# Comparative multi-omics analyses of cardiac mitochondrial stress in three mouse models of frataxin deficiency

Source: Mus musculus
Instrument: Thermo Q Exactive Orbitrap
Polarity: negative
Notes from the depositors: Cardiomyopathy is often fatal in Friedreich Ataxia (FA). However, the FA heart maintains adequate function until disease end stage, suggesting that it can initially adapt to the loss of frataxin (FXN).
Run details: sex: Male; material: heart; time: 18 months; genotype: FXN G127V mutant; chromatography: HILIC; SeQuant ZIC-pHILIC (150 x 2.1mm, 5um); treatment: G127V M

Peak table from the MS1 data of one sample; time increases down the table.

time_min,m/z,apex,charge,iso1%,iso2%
2.92,200.129,2.5e4,-,-,-
2.92,83.014,1.3e4,-,-,-
2.94,241.073,6.9e4,-,-,-
2.94,418.281,3.2e4,-,-,-
2.94,97.041,2.2e4,-,-,-
2.94,126.970,2.1e4,-,-,-
2.94,137.010,1.7e4,-,-,-
2.94,107.956,1.7e4,-,-,-
2.94,211.097,1.2e4,-,-,-
2.96,154.026,4.2e4,-,-,-
2.96,190.108,3.9e4,-,-,-
2.96,229.144,3.4e4,-,-,-
2.96,112.048,2.6e4,-,-,-
2.96,199.134,2.1e4,-,-,-
2.96,199.097,2.0e4,-,-,-
2.96,232.046,1.9e4,-,-,-
2.96,209.082,1.8e4,-,-,-
2.96,119.976,1.8e4,-,-,-
2.96,186.041,1.8e4,-,-,-
2.96,427.053,1.6e4,-,-,-
2.96,405.264,1.6e4,-,-,-
2.96,138.028,1.6e4,-,-,-
2.96,203.046,1.5e4,-,-,-
2.96,100.012,1.3e4,-,-,-
2.96,162.982,1.3e4,-,-,-
2.96,232.082,1.3e4,-,-,-
2.96,130.060,1.2e4,-,-,-
2.96,110.044,1.1e4,-,-,-
2.96,207.041,1.1e4,-,-,-
2.98,391.285,9.7e4,1,29,-
2.98,148.040,7.1e4,-,-,-
2.98,187.134,5.8e4,-,-,-
2.98,185.028,5.4e4,-,-,-
2.98,188.039,5.2e4,-,-,-
2.98,599.262,5.1e4,-,-,-
2.98,572.243,4.6e4,-,-,-
2.98,169.087,4.3e4,-,-,-
2.98,465.285,4.2e4,-,-,-
2.98,141.092,3.7e4,-,-,-
2.98,182.930,2.8e4,-,-,-
2.98,112.023,2.5e4,-,-,-
2.98,183.102,1.6e4,-,-,-
2.98,152.071,1.6e4,-,-,-
2.98,199.072,1.6e4,-,-,-
2.98,536.266,1.5e4,-,-,-
2.98,253.093,1.4e4,-,-,-
2.98,202.014,1.3e4,-,-,-
2.98,169.014,1.1e4,-,-,-
3.00,122.072,9.2e4,-,-,-
3.00,209.949,8.2e4,-,-,-
3.00,145.087,7.4e4,-,-,-
3.00,331.191,4.1e4,-,-,-
3.00,596.287,3.9e4,-,-,-
3.00,390.250,3.6e4,-,-,-
3.00,167.837,3.1e4,-,-,-
3.00,333.207,2.0e4,-,-,-
3.00,574.239,1.8e4,-,-,-
3.00,197.808,1.6e4,-,-,-
3.00,191.010,1.6e4,-,-,-
3.00,225.040,1.6e4,-,-,-
3.00,131.054,1.5e4,-,-,-
3.00,132.900,1.4e4,-,-,-
3.00,170.011,1.4e4,-,-,-
3.00,213.067,1.3e4,-,-,-
3.00,208.000,1.3e4,-,-,-
3.02,228.160,4.5e4,-,-,-
3.02,211.134,3.4e4,-,-,-
3.02,82.030,1.6e4,-,-,-
3.02,305.173,1.5e4,-,-,-
3.07,232.065,2.9e4,-,-,-
3.07,174.829,1.3e4,-,-,-
3.09,117.075,1.4e4,-,-,-
3.11,303.037,1.6e4,-,-,-
3.11,193.014,1.2e4,-,-,-
3.11,138.039,1.2e4,-,-,-
3.13,246.981,1.8e4,-,-,-
3.15,356.103,2.7e4,-,-,-
3.15,254.013,1.6e4,-,-,-
3.15,100.012,1.4e4,-,-,-
3.15,199.061,1.3e4,-,-,-
3.18,172.991,1.1e5,1,15,17
3.18,194.988,3.5e4,-,-,-
3.18,100.986,2.0e4,-,-,-
3.20,101.981,2.3e4,-,-,-
3.20,204.970,1.8e4,-,-,-
3.20,115.023,1.6e4,-,-,-
3.20,114.990,1.5e4,-,-,-
3.20,277.144,1.3e4,-,-,-
3.20,187.015,1.0e4,-,-,-
3.22,197.963,3.2e4,-,-,-
3.22,246.057,1.3e4,-,-,-
3.22,154.034,1.3e4,-,-,-
3.22,145.999,1.3e4,-,-,-
3.24,113.989,7.2e4,-,-,-
3.26,154.025,4.1e4,-,-,-
3.26,112.982,2.2e4,-,-,-
3.26,119.030,1.5e4,-,-,-
3.26,145.025,1.4e4,-,-,-
3.26,183.066,1.4e4,-,-,-
3.26,160.999,1.3e4,-,-,-
3.26,107.008,1.3e4,-,-,-
3.29,149.988,8.6e4,-,-,-
3.29,149.989,7.8e4,-,-,-
3.29,109.001,4.1e4,-,-,-
3.29,112.982,2.1e4,-,-,-
3.29,257.969,1.6e4,-,-,-
3.29,116.080,1.4e4,-,-,-
3.29,138.028,1.1e4,-,-,-
3.31,187.051,1.3e4,-,-,-
3.33,116.043,1.4e4,-,-,-
3.33,146.036,1.3e4,-,-,-
3.33,202.987,1.1e4,-,-,-
3.35,171.077,1.3e4,-,-,-
3.40,234.098,8.5e4,-,-,-
3.40,336.037,5.7e4,1,21,-
3.40,116.907,2.0e4,-,-,-
3.40,119.039,1.5e4,-,-,-
3.40,154.037,1.2e4,-,-,-
3.42,177.048,1.9e4,-,-,-
3.42,119.025,1.6e4,-,-,-
3.42,431.047,1.3e4,-,-,-
3.42,393.092,1.0e4,-,-,-
3.44,112.023,2.2e4,-,-,-
3.44,149.977,1.8e4,-,-,-
3.44,173.057,1.3e4,-,-,-
3.44,177.055,1.0e4,-,-,-
3.44,195.077,1.0e4,-,-,-
3.46,118.904,2.1e4,-,-,-
3.46,389.291,1.4e4,-,-,-
3.46,138.039,1.3e4,-,-,-
3.46,160.999,1.1e4,-,-,-
3.46,235.046,1.1e4,-,-,-
3.48,154.025,4.4e4,-,-,-
3.48,149.946,2.8e4,-,-,-
3.48,125.900,1.6e4,-,-,-
3.48,150.005,1.6e4,-,-,-
3.48,141.023,1.3e4,-,-,-
3.48,122.036,1.2e4,-,-,-
3.48,199.072,1.2e4,-,-,-
3.48,145.999,1.1e4,-,-,-
3.51,163.061,1.6e4,-,-,-
3.51,159.041,1.5e4,-,-,-
3.51,131.054,1.5e4,-,-,-
3.51,119.039,1.4e4,-,-,-
3.51,189.040,1.3e4,-,-,-
3.51,96.987,1.3e4,-,-,-
3.51,219.041,9.9e3,-,-,-
3.53,128.040,2.2e4,-,-,-
3.53,202.014,1.7e4,-,-,-
3.53,151.021,1.4e4,-,-,-
3.53,140.018,1.4e4,-,-,-
3.53,106.981,1.3e4,-,-,-
3.53,148.999,1.2e4,-,-,-
3.55,208.065,2.6e4,-,-,-
3.55,193.050,1.7e4,-,-,-
3.55,178.978,1.0e4,-,-,-
3.55,132.057,9.9e3,-,-,-
3.57,279.056,2.9e4,-,-,-
3.57,152.883,1.3e4,-,-,-
3.57,131.967,1.2e4,-,-,-
3.57,138.067,1.1e4,-,-,-
3.59,112.047,2.2e4,-,-,-
3.59,184.938,1.9e4,-,-,-
3.59,176.093,1.6e4,-,-,-
3.59,168.989,1.2e4,-,-,-
3.61,100.985,1.4e4,-,-,-
3.61,205.035,1.2e4,-,-,-
3.64,109.001,4.2e4,-,-,-
3.64,156.965,1.6e4,-,-,-
3.64,138.028,1.5e4,-,-,-
3.64,123.003,1.4e4,-,-,-
3.64,213.067,1.2e4,-,-,-
3.66,304.078,3.8e4,-,-,-
3.66,212.056,1.2e4,-,-,-
3.66,162.982,1.2e4,-,-,-
3.66,82.030,1.1e4,-,-,-
3.66,174.023,9.9e3,-,-,-
3.68,277.059,7.9e4,-,-,-
3.68,151.021,1.3e4,-,-,-
3.68,83.014,1.1e4,-,-,-
3.68,171.077,1.0e4,-,-,-
3.70,241.083,8.9e4,-,-,-
3.70,301.104,6.2e4,-,-,-
3.70,112.023,2.5e4,-,-,-
3.70,222.937,1.7e4,-,-,-
3.70,136.051,1.6e4,-,-,-
3.70,395.089,1.4e4,-,-,-
3.70,125.047,1.1e4,-,-,-
3.75,98.949,2.9e4,-,-,-
3.75,112.055,2.5e4,-,-,-
3.75,177.048,2.1e4,-,-,-
3.75,119.039,1.3e4,-,-,-
3.75,209.045,1.2e4,-,-,-
3.75,113.027,1.1e4,-,-,-
3.77,405.264,1.0e4,-,-,-
3.79,92.928,6.0e4,-,-,-
3.79,150.948,1.7e4,-,-,-
3.79,150.886,1.5e4,-,-,-
3.79,151.008,1.4e4,-,-,-
3.79,249.061,1.2e4,-,-,-
